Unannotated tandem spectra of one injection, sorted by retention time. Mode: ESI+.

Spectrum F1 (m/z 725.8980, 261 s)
mz,intensity
159.1110,76
169.0920,79
187.1045,145
229.1575,109
230.1115,96
231.1674,84
244.1279,104
245.1102,999
246.1105,155
279.1482,87
497.2580,76
527.2921,77
624.3727,158
625.3575,101

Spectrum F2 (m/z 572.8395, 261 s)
mz,intensity
86.0944,46
147.0758,71
173.1240,130
201.1224,184
211.1395,50
229.1125,53
229.1523,999
230.1521,121
244.1242,83
245.1342,84
300.1938,56
395.1890,71
413.1913,70
565.2905,60

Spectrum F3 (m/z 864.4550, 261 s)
mz,intensity
244.1281,999
245.1307,150
300.1919,67
357.2144,55
463.2592,69
656.3281,163
657.3392,43
707.3798,69

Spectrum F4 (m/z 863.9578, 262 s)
mz,intensity
201.1220,39
244.1274,999
245.1292,100
300.1906,82
357.2087,33
463.2547,69
656.3251,166
657.3259,60
707.3740,66

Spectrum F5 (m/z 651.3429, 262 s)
mz,intensity
110.0659,42
173.1302,44
201.1207,219
229.1539,78
230.1112,112
231.0952,999
232.1005,121
244.1262,69
300.1921,268
301.1967,85
337.2225,91
463.2565,70
595.3140,77
609.3325,41

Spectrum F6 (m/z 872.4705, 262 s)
mz,intensity
201.1214,63
244.1282,999
245.1298,83
300.1882,131
357.2154,66
463.2568,125
656.3259,109
657.3229,51
658.3253,33
707.3705,123
708.3735,42
864.9579,40

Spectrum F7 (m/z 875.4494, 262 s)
mz,intensity
201.1220,40
244.1281,999
245.1300,107
246.1291,49
300.1905,71
357.2098,73
463.2482,112
464.2513,31
656.3295,124
657.3270,40
707.3777,89
708.3753,33
864.4574,37
875.4460,61

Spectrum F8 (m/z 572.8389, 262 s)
mz,intensity
130.0465,91
147.0732,102
173.1260,79
183.1479,99
201.1211,145
217.1307,73
229.1532,999
230.1580,100
244.1268,252
245.1241,85
300.1901,94
337.2175,101
395.1837,78
413.2003,73

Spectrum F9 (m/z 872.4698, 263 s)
mz,intensity
147.0764,32
244.1263,999
245.1308,143
246.1325,46
300.1900,126
357.2097,68
463.2532,97
656.3283,155
657.3215,38
658.3382,35
707.3701,88
708.3868,48
864.4557,40

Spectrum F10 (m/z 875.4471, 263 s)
mz,intensity
147.0741,38
201.1236,42
227.0981,39
244.1266,999
245.1283,121
300.1917,133
463.2480,126
464.2589,54
656.3102,124
657.3060,37
707.3676,38
864.4317,36
875.4486,39

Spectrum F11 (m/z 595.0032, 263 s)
mz,intensity
136.0753,91
183.1493,97
197.1269,123
229.1526,999
230.1555,84
249.1579,152
258.1024,221
344.1629,86
405.2077,90
406.2108,80
421.1721,179
534.2505,101
592.3165,124
593.3277,204

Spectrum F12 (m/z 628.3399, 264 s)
mz,intensity
150.0579,107
187.1057,144
215.0997,64
227.0990,64
229.1525,999
230.1572,100
249.1283,60
475.2118,42
583.3205,46

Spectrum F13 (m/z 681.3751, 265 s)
mz,intensity
183.1486,41
189.0882,49
217.0810,169
229.1528,999
230.1543,158
316.1469,68
342.2479,33
445.2000,30

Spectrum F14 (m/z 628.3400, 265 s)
mz,intensity
187.1059,130
215.1008,52
229.1530,999
230.1554,119

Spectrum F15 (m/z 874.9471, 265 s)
mz,intensity
147.0737,58
201.1225,74
244.1270,999
245.1306,117
300.1892,150
408.1838,43
436.2760,40
463.2549,55
656.3439,78
657.3154,38
657.3494,54
707.3625,59
856.7695,43
864.4626,43

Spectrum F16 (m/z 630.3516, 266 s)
mz,intensity
187.1050,106
215.1001,60
229.1525,999
230.1553,132

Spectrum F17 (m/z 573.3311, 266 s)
mz,intensity
155.0791,62
173.1291,71
201.1229,315
227.1047,92
229.1194,241
229.1530,999
230.1539,169
244.1269,190
251.1477,114
342.2356,71
366.1832,78
461.2834,74
479.2532,90
566.2920,85

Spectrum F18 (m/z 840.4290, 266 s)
mz,intensity
159.0894,184
229.1524,777
235.1433,154
322.1504,234
327.1339,106
350.1485,767
351.1562,173
426.1943,139
496.1847,100
513.2105,999
514.2122,309
584.2853,184
612.2755,324
613.2787,110

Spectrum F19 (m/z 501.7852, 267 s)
mz,intensity
120.0783,84
136.0755,213
155.0770,143
185.1643,526
213.1579,356
217.1329,343
229.1537,999
230.1552,82
245.1297,261
261.1266,80
286.1703,176
383.2297,418
384.2315,132
399.2035,118

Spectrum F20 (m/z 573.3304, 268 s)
mz,intensity
183.1444,47
195.0981,40
201.1275,85
227.0993,61
229.1161,78
229.1521,999
230.1567,92
231.1472,37
239.0889,36
240.1322,42
291.0345,36
344.1431,59
366.1808,48
479.2544,37

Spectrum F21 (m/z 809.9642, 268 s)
mz,intensity
200.1407,32
226.1175,32
227.1050,32
229.1552,112
244.1245,34
263.1353,88
360.1899,999
361.1937,223
362.1953,63
427.2630,42
459.2608,54
567.3082,31
641.8472,45
764.4249,35

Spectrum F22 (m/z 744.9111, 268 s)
mz,intensity
169.1333,147
229.1520,999
230.1570,101
338.1335,88
409.2083,175
437.2016,442
438.2052,100
522.2896,88
530.2991,70
550.2821,272
551.2913,51
607.3041,202
686.3981,62
742.4550,72

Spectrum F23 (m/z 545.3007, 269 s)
mz,intensity
155.0799,114
173.1265,563
201.1222,890
202.1268,98
217.1315,152
229.1531,999
230.1556,161
235.1429,107
245.1276,151
286.1741,262
300.1901,608
383.2263,766
384.2313,158
399.2034,129

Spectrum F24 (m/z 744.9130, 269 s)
mz,intensity
169.1341,67
197.1243,75
229.1527,999
230.1556,117
338.1334,113
409.2050,239
437.2006,535
438.2049,121
530.2864,53
550.2840,248
551.2860,112
607.3005,76
608.3068,55
686.4042,79

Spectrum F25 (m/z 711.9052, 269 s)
mz,intensity
187.1084,76
227.0988,184
228.1017,66
229.1163,71
229.1526,76
344.1783,999
345.1834,189
392.1872,97
472.2360,73
496.3122,183
583.3191,162
598.2956,66
640.3618,207
641.3705,111

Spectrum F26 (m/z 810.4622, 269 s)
mz,intensity
229.1504,45
244.1281,33
245.1183,36
263.1312,31
265.1275,32
285.1576,37
360.1894,999
361.1958,220
371.1869,39
395.2598,34
452.2203,39
459.2597,113
583.2141,33
804.2708,32

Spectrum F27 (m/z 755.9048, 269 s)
mz,intensity
229.1532,999
230.1563,104
231.1606,41
263.1351,77
360.1904,105
409.2050,86
410.2089,41
437.2020,268
438.2061,54
530.3086,48
550.2860,155
551.2802,52
607.3113,73
755.9111,156

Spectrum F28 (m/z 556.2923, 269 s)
mz,intensity
136.0735,129
173.1264,999
174.1329,129
201.1203,964
229.1519,266
235.1395,296
255.1718,153
263.1326,150
300.1888,345
301.1864,105
323.1722,147
383.2266,270
384.2337,202
399.1963,193

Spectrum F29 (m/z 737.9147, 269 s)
mz,intensity
86.0928,128
129.0996,82
186.1224,75
210.0774,80
217.1129,77
229.1165,100
229.1514,999
230.1504,218
231.1610,87
245.1138,101
330.1626,143
582.1949,73
709.5702,77
737.9095,85

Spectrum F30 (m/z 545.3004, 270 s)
mz,intensity
136.0732,94
155.0794,120
173.1267,693
201.1215,837
202.1241,89
217.1328,107
229.1531,954
230.1565,114
245.1264,189
286.1740,294
300.1898,484
383.2275,999
384.2313,234
399.2002,144

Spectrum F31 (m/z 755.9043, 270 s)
mz,intensity
170.1321,91
229.1524,999
263.1376,125
360.1888,119
409.2039,217
437.2040,511
438.2041,293
453.2224,68
522.2954,84
530.2899,85
550.2885,197
551.2861,89
607.3066,75
687.3796,71

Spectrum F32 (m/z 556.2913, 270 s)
mz,intensity
86.0979,84
136.0758,145
173.1282,999
201.1207,758
229.1535,258
235.1460,80
255.1680,84
261.1247,87
263.1352,110
286.1748,154
300.1912,248
383.2306,427
384.2194,87
405.2114,89

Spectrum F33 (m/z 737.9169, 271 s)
mz,intensity
183.1112,44
187.1428,49
215.1369,167
229.1529,999
230.1582,144
245.1103,134
258.1521,36
311.1391,36
330.1613,105
429.2354,43
439.2871,43
735.3552,43
736.3730,40
737.9235,51

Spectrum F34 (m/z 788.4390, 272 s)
mz,intensity
187.1407,80
205.1195,93
215.1378,370
229.1506,999
230.1566,192
230.2323,77
231.1576,75
245.1144,98
316.1828,100
431.2100,165
647.2880,106
659.3138,92
689.4326,134
788.4488,127

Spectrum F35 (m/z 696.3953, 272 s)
mz,intensity
101.0673,61
183.1089,61
200.1376,283
228.1296,101
229.1484,61
244.1322,67
245.1118,999
263.1454,69
325.1881,59
342.1912,75
465.2465,61
583.3156,213
584.3287,74
682.3944,66

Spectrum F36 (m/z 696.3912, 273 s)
mz,intensity
199.1048,40
200.1377,360
201.1385,52
228.1335,119
245.1111,999
246.1161,99
342.1786,63
355.1566,43
373.1694,31
455.2596,74
583.3210,235
584.3273,74
638.3549,32

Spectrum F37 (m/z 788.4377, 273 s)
mz,intensity
187.1434,278
188.1421,37
211.1441,42
215.1333,180
229.1527,999
230.1533,113
316.1864,46
431.2074,87
439.2794,51
502.2914,60
530.2844,80
641.3159,47
659.3159,43
788.4343,37

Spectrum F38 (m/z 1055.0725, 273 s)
mz,intensity
245.1096,999
246.1127,150
373.1684,178
395.2596,62
535.3340,67
583.3273,109
827.4280,432
828.4325,191
829.4405,78
904.4585,68
926.4838,75
1043.5690,102
1044.0938,62
1055.0715,180

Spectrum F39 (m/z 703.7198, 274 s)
mz,intensity
104.0502,75
171.1490,71
175.1063,205
200.1372,493
201.1431,80
203.0961,80
228.1353,264
245.1097,999
246.1164,95
306.1429,113
314.1800,90
583.3222,225
584.2947,74
584.3354,99

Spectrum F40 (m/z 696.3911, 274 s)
mz,intensity
200.1373,350
228.1324,174
245.1115,999
246.1147,106
342.1800,103
373.1681,31
455.2625,70
583.3219,181
584.3237,95
638.3504,43

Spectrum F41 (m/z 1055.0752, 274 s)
mz,intensity
245.1125,999
246.1155,180
322.1469,123
373.1679,113
583.3124,109
647.2968,138
827.4351,393
828.4341,273
829.4376,83
1043.5912,76
1044.0867,109
1044.5836,97
1052.5233,62
1055.0809,194

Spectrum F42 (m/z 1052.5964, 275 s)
mz,intensity
245.1121,999
246.1152,132
322.1355,57
373.1669,153
583.3294,46
827.4256,421
828.4223,250
829.4097,64
829.4409,75
926.4990,69
927.4933,66
1043.5743,54
1044.0795,45
1044.6000,76

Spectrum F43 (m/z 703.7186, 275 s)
mz,intensity
169.1297,75
175.1022,123
199.1411,74
200.1380,515
227.0964,58
228.1326,406
229.1529,57
245.1120,999
246.1149,146
247.1145,58
342.1762,82
455.2539,65
583.3217,295
584.3284,133

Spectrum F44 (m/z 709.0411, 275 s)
mz,intensity
104.0535,44
175.1043,82
197.1261,55
199.1405,56
200.1369,999
201.1373,124
228.1323,581
229.1475,83
245.1095,260
306.1486,134
376.6914,42
542.3146,50
550.7859,43
633.3472,76

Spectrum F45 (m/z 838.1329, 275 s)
mz,intensity
242.1496,48
245.1114,999
246.1158,84
355.1606,40
428.2414,42
537.3056,49
555.3355,50
583.3264,163
584.3287,113
585.3432,52
638.3433,72
653.3713,178
654.3566,58
827.4300,84

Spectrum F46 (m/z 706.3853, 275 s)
mz,intensity
86.0968,64
141.1007,111
155.1149,97
171.1478,66
173.1265,58
183.1109,75
189.0698,89
200.1390,999
201.1421,85
228.1325,424
229.1343,69
245.1114,360
373.1768,118
583.3256,92

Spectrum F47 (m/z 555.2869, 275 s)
mz,intensity
120.0786,999
217.1305,143
219.1492,249
223.1068,738
224.1091,130
227.1014,421
245.1267,249
246.1264,102
247.1396,366
318.1825,96
326.1678,326
471.2231,213
473.2354,166
542.2899,112

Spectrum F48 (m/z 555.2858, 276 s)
mz,intensity
120.0792,999
217.1310,133
219.1444,373
223.1062,635
224.1074,124
227.1004,381
245.1283,241
247.1416,317
316.1630,134
318.1784,111
322.1759,86
326.1671,229
471.2247,190
473.2309,105

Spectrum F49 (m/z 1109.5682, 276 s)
mz,intensity
245.1130,85
473.2229,100
534.3040,99
548.2679,454
562.2947,166
570.2828,78
788.3847,125
792.3907,742
793.3862,247
794.4007,139
863.4351,178
887.4664,161
888.4535,102
1109.5730,999

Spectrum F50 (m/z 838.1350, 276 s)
mz,intensity
132.1180,38
214.1610,43
245.1114,999
246.1172,145
342.1777,50
453.2547,40
455.2682,68
475.2277,39
583.3139,167
624.3712,45
635.3534,51
636.3416,39
653.3617,190
827.4321,47

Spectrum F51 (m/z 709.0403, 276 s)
mz,intensity
155.0814,61
183.1105,73
200.1359,999
201.1400,200
216.1355,61
228.1333,388
229.1315,63
245.1082,104
329.1443,56
356.1658,57
470.7447,56
583.3084,58
634.3718,62
648.3352,61

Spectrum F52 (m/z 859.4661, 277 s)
mz,intensity
129.0999,284
200.1374,585
205.1172,230
228.1336,999
229.1344,197
262.1356,218
342.1790,178
409.1740,283
583.3226,512
584.3187,268
606.3093,179
630.3766,280
630.8727,241
734.3330,383

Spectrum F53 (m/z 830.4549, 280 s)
mz,intensity
175.1060,676
176.1085,231
200.1378,903
228.1308,999
322.1406,838
325.1893,183
326.1664,260
342.1802,256
421.2175,180
583.3223,597
615.3080,178
630.8787,201
647.3054,461
648.3145,240

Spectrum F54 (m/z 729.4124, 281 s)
mz,intensity
199.1071,90
200.1375,460
201.1459,104
227.1037,237
228.1306,367
229.1253,60
242.1447,101
326.1659,71
342.1818,103
344.1801,999
345.1947,105
455.2643,111
583.3219,456
584.3362,107

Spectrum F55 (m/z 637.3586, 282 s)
mz,intensity
120.0789,34
169.1279,32
187.1062,82
200.1415,55
215.0968,41
221.1551,32
229.1506,121
230.1650,40
243.1684,999
244.1718,86
321.2441,33
339.1380,32
375.2012,36
461.2781,43

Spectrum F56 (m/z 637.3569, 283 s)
mz,intensity
146.1156,52
187.1060,118
200.1379,62
215.0988,54
225.1068,57
228.1324,52
229.1521,107
243.1676,999
244.0902,38
244.1707,100
287.1848,39
317.1539,42
429.2433,38
635.2966,54

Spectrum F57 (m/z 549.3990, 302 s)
mz,intensity
105.0682,110
115.0854,46
116.0883,59
149.0911,41
169.1263,48
173.1327,41
214.1159,48
255.1107,67
296.2527,52
461.2091,45
470.3202,43
497.3524,133
531.3917,66
549.4019,999

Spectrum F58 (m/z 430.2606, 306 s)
mz,intensity
109.0687,234
119.0851,152
123.0757,187
169.1006,272
198.1336,187
217.0972,163
225.1654,277
235.1576,293
285.1019,157
336.2647,155
353.2663,211
356.2612,237
430.2616,999

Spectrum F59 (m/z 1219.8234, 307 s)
mz,intensity
335.2356,40
353.2445,319
354.2496,66
371.2545,147
372.2600,39
389.2655,753
390.2693,196
391.2736,35
407.2778,108
795.5355,102
796.5427,47
813.5494,999
814.5515,541
815.5580,140

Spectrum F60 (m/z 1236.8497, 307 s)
mz,intensity
353.2452,43
389.2661,126
390.2698,32
407.2764,35
424.3033,999
425.3065,264
426.3100,46
813.5502,300
814.5541,164
815.5554,44
830.5777,312
831.5812,161
832.5854,50
835.5328,78

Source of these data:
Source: Mus musculus
Acquired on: maXis
Preparation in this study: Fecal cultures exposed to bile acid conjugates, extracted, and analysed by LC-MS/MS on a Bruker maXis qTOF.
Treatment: Gly-conjugated bile acid
Method: LC-MS maXis
Dose: 50 uM
Material: fecal culture
Data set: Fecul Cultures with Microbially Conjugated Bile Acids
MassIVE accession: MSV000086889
